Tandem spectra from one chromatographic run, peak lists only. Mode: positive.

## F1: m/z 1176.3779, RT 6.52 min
810.6005 0.06
809.5926 0.04
808.5803 0.09
786.5947 0.05
785.5851 0.19
784.5771 1.00
772.5763 0.05
768.5842 0.05
767.5712 0.22
766.5719 0.25
184.0729 0.09

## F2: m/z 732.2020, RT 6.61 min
184.0737 1.00

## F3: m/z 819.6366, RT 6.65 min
811.6027 0.13
810.5988 0.19
761.5883 0.55
760.5842 0.09
185.0766 0.13
184.0736 1.00

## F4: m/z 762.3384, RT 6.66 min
760.5845 0.04
185.0759 0.19
184.0732 1.00
125.0000 0.05

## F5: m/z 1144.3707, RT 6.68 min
769.5956 0.05
768.5879 0.63
762.5977 0.05
761.5854 0.19
760.5814 1.00
734.5652 0.24
184.0718 0.10

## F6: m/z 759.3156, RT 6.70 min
185.0761 0.10
184.0732 1.00
125.0003 0.04

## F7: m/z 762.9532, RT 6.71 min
760.1407 0.10
186.0776 0.25
185.0759 0.53
184.0732 1.00
125.0000 0.06

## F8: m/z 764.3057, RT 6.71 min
762.5913 0.15
761.5760 0.07
760.5846 0.09
187.0796 0.05
186.0773 0.28
185.0770 0.43
184.0727 1.00
124.9988 0.05

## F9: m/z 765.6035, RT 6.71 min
765.5942 1.00
763.1399 0.03
580.5339 0.42
579.5397 0.04
579.5197 0.02
188.0864 0.02
187.0822 0.04
186.0783 0.06
185.0759 0.05
184.0738 0.13

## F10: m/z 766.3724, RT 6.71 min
760.5903 0.18
625.5154 1.00
581.5528 0.06
580.5303 0.17
579.5295 0.16
186.0798 0.13
185.0676 0.11
184.0727 0.73
124.9980 0.06

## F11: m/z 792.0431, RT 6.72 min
768.5728 0.09
760.5998 0.09
733.6049 0.14
732.5032 0.12
651.5216 0.13
606.5588 0.39
605.5432 0.17
184.0717 1.00
125.0005 0.08

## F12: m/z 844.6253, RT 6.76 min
844.6187 1.00
837.6144 0.07
836.6063 0.18
835.6041 0.22
834.5980 0.15
832.9197 0.01
786.6006 0.25
185.0768 0.01
184.0733 0.27

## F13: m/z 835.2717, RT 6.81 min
184.0731 1.00

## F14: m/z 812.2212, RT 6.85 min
185.0759 0.22
184.0731 1.00
125.0002 0.05

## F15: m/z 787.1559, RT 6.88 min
784.0722 0.07
184.0731 1.00
125.0001 0.09
86.0980 0.04

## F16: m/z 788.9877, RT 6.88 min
786.0710 0.10
186.0776 0.23
185.0760 0.50
184.0731 1.00
124.9998 0.07

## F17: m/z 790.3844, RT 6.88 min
788.6027 0.21
787.5997 0.12
786.5989 0.13
776.5905 0.08
775.6003 0.06
774.6030 0.09
187.0787 0.06
186.0773 0.29
185.0765 0.39
184.0728 1.00
124.9986 0.06

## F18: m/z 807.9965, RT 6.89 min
787.6019 0.95
786.5980 1.00
184.0731 0.46

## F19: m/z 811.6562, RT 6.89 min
808.9933 0.12
185.0756 0.35
184.0730 1.00
124.9994 0.05

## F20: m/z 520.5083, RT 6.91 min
520.5121 1.00
502.4934 0.16
281.0514 0.04
264.2677 0.73
252.2724 0.14
236.2402 0.16
133.0845 0.09

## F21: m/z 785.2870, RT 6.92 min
760.5933 0.05
185.0754 0.09
184.0725 1.00

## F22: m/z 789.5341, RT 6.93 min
786.5963 0.14
774.5969 0.13
186.0774 0.22
185.0760 0.35
184.0730 1.00

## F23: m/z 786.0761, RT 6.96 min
784.0749 0.04
184.0733 1.00

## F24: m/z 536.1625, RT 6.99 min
536.1630 0.62
519.1432 0.34
503.1212 0.35
415.0422 0.25
341.0285 0.26
326.9622 0.25
299.0605 0.44
281.0526 1.00
223.0699 0.05
221.0862 0.11
147.0655 0.25
73.0503 0.07

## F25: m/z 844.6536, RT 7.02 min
786.5994 1.00
184.0737 0.17

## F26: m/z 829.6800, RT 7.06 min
829.6745 1.00
813.6248 0.01
812.6109 0.16
184.0738 0.25

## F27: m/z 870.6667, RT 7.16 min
812.6149 1.00
184.0738 0.13

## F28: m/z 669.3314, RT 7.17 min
669.3308 1.00
492.3438 0.07
295.2957 0.13
264.2704 0.45
252.2648 0.03

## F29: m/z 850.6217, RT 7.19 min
850.6319 1.00
791.5159 0.02
790.5065 0.01
763.5995 0.18
762.6013 0.03
184.0736 0.20

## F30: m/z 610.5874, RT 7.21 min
610.5882 1.00
575.4893 0.18
355.1128 0.05
355.0735 0.28
266.9944 0.04
73.0489 0.04
59.0643 0.41

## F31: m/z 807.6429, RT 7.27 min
796.6522 0.04
796.6144 0.04
785.6541 0.05
748.5593 1.00
720.5469 0.08
624.5696 0.65
584.5745 0.04
579.5398 0.11
506.3647 0.06
504.3398 0.06
185.0759 0.04
184.0737 0.23

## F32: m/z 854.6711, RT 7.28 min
854.6766 0.17
796.6227 1.00
794.6198 0.04
184.0740 0.17

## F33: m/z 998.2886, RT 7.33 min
998.2856 1.00
963.2744 0.08
963.2382 0.04
963.2255 0.04
947.2430 0.03
628.5898 0.02
519.1311 0.03
503.1046 0.09
445.1357 0.01
445.1112 0.13
429.0874 0.20
415.0411 0.01
371.1005 0.24
359.0294 0.02
355.0684 0.23
341.0143 0.07
281.0501 0.07
267.0093 0.04
223.0655 0.02
221.0897 0.01

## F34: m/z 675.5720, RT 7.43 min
184.0724 1.00
59.0709 0.18
59.0630 0.53

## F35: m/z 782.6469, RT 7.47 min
764.6376 0.68
723.5042 0.04
641.5781 0.17
620.6005 0.06
602.5811 0.32
599.4933 0.08
584.5691 0.07
262.2526 0.07
236.2376 0.09
184.0736 1.00

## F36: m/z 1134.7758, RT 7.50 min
1134.7797 1.00
1116.7708 0.84
972.7363 0.04
954.7207 0.17
831.6778 0.04
821.6308 0.04
814.6511 0.05
792.6689 0.08
648.6247 0.10
630.6149 0.73
612.5969 0.06
264.2690 0.07

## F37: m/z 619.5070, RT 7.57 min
619.5059 1.00
591.5074 0.01
563.4452 0.21
562.4264 0.02
545.4359 0.01
535.4589 0.01
507.3846 0.04
414.3535 0.01
413.3394 0.02
353.2053 0.02
299.1689 0.01
297.1482 0.16
241.0855 0.02
217.1233 0.01

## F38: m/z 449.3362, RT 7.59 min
449.3342 0.96
419.3048 1.00
410.3043 0.22
262.2546 0.06
162.9455 0.13
118.9223 0.06
59.0627 0.70

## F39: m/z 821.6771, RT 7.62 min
762.5720 1.00
638.5824 0.56

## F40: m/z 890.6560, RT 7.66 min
890.6575 1.00
789.6929 0.02
663.4537 0.01
184.0724 0.11

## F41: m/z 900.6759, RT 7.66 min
900.6837 1.00
848.6453 0.01
842.6680 0.01
842.6478 0.02
823.5282 0.01
813.6832 0.13
602.3535 0.01
543.2787 0.01
184.0728 0.13

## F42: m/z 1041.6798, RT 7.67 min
1041.6656 1.00
685.4001 0.10
674.4171 0.14
570.3145 0.40
478.2206 0.08
456.2533 0.16
412.1913 0.04
219.1700 0.43
163.1113 0.07
57.0720 0.04

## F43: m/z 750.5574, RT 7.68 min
750.5519 1.00
186.0735 0.02
185.0766 0.02
184.0751 0.04
88.1120 0.19

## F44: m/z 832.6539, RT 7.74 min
832.6590 1.00
830.0085 0.02
803.1234 0.02
803.1102 0.02
803.0877 0.02
774.6506 0.14
774.6270 0.04
774.5953 0.02
773.5009 0.02
630.6141 0.08
630.5847 0.01
612.6127 0.02
517.8472 0.01
184.0785 0.02
184.0699 0.02

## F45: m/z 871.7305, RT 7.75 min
871.7372 0.13
813.6838 1.00
184.0730 0.15

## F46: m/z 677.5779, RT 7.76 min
677.5753 1.00
579.5311 0.17
59.0631 0.26

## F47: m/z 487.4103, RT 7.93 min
487.4030 0.43
427.3546 0.69
426.8194 0.34
399.3269 0.17
263.1619 0.05
231.1426 0.21
205.1233 0.12
203.1087 1.00
191.1086 0.15
177.0940 0.19
165.0946 0.73
151.0821 0.07

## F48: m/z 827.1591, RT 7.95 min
827.1567 1.00
824.0362 0.04
797.6208 0.06
797.1168 0.03
767.5977 0.04
646.6205 0.04
643.6031 0.05
612.6014 0.06
264.2714 0.03
184.0730 0.74

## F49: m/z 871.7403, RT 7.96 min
871.7305 0.19
813.6828 1.00
813.6220 0.05
184.0743 0.22

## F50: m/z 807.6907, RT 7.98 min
748.6774 0.06
748.6193 1.00
748.5723 0.06
666.5988 0.06
666.5753 0.05
624.6298 0.24
624.5507 0.04
577.5126 0.05
446.3360 0.09
388.2968 0.13
387.2885 0.06
361.2652 0.05
339.2886 0.06
185.0755 0.07
184.0735 0.34

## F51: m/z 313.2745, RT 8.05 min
313.2759 1.00
295.2227 0.04
257.2491 0.04
205.0892 0.10
149.0235 0.36
121.0225 0.02
91.0566 0.30
71.0882 0.04
57.0714 0.02

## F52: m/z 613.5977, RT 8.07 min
596.5317 0.04
578.5211 1.00
340.2932 0.18
339.2891 0.14
314.2771 0.15
313.2738 0.16

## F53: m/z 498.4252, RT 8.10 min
498.4326 1.00
429.3768 0.04
360.9427 0.02
356.9839 0.02
344.9337 0.03
205.1188 0.02
165.0908 0.26
133.0853 0.02
70.0673 0.11

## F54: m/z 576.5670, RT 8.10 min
576.5708 1.00
559.4971 0.08
264.2688 0.07
254.2440 0.12
236.2371 0.35
224.2403 0.06

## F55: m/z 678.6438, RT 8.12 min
661.5030 0.37
661.4374 0.26
660.6482 0.32
643.5172 0.25
620.5847 0.20
602.6049 0.25
580.5558 0.10
580.5321 0.09
580.5049 0.09
198.0837 0.09
197.0836 0.17
184.0769 0.14
133.0839 0.06
88.1122 0.06
59.0629 1.00

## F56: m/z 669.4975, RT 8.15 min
669.5013 1.00
427.3865 0.14
279.1018 0.09
163.1134 0.03

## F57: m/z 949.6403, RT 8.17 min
949.6523 1.00
932.6339 0.07
932.6091 0.07
932.5765 0.05
889.6355 0.83
889.6075 0.07
876.5754 0.07
876.5399 0.10
820.4928 0.05
820.4706 0.06
311.2015 0.27
255.1380 0.12
219.1756 0.52

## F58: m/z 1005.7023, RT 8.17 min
1005.7051 1.00
988.7870 0.03
988.7481 0.02
988.6720 0.07
932.6135 0.37
903.6915 0.02
876.5869 0.04
876.5402 0.23
837.6986 0.02
820.4847 0.11
764.4273 0.11
714.4850 0.02
423.3181 0.02
367.2605 0.03
311.2009 0.26
282.2809 0.02
255.1384 0.18
219.1733 0.16
203.1339 0.02
199.0773 0.02

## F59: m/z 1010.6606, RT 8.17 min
1010.6535 1.00
992.8608 0.03
975.6517 0.06
950.6392 0.15
950.6083 0.11
950.5879 0.07
890.6150 0.08
838.7181 0.03
838.6754 0.08
837.6529 0.02
824.6194 0.05
816.7106 0.22
816.6835 0.13
815.7254 0.04
815.7084 0.01
712.3778 0.01
602.5843 0.05
184.0709 0.07

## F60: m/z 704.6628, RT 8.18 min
704.6635 1.00
628.6178 0.03
628.5995 0.04
185.0727 0.03
184.0733 0.19
59.0632 0.10

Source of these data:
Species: Homo sapiens
Run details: material: plasma; clinical group: control
Study: Metabolomics Workbench ST000663 - GNPS - Metabolic Syndrome Plasma Lipidomics
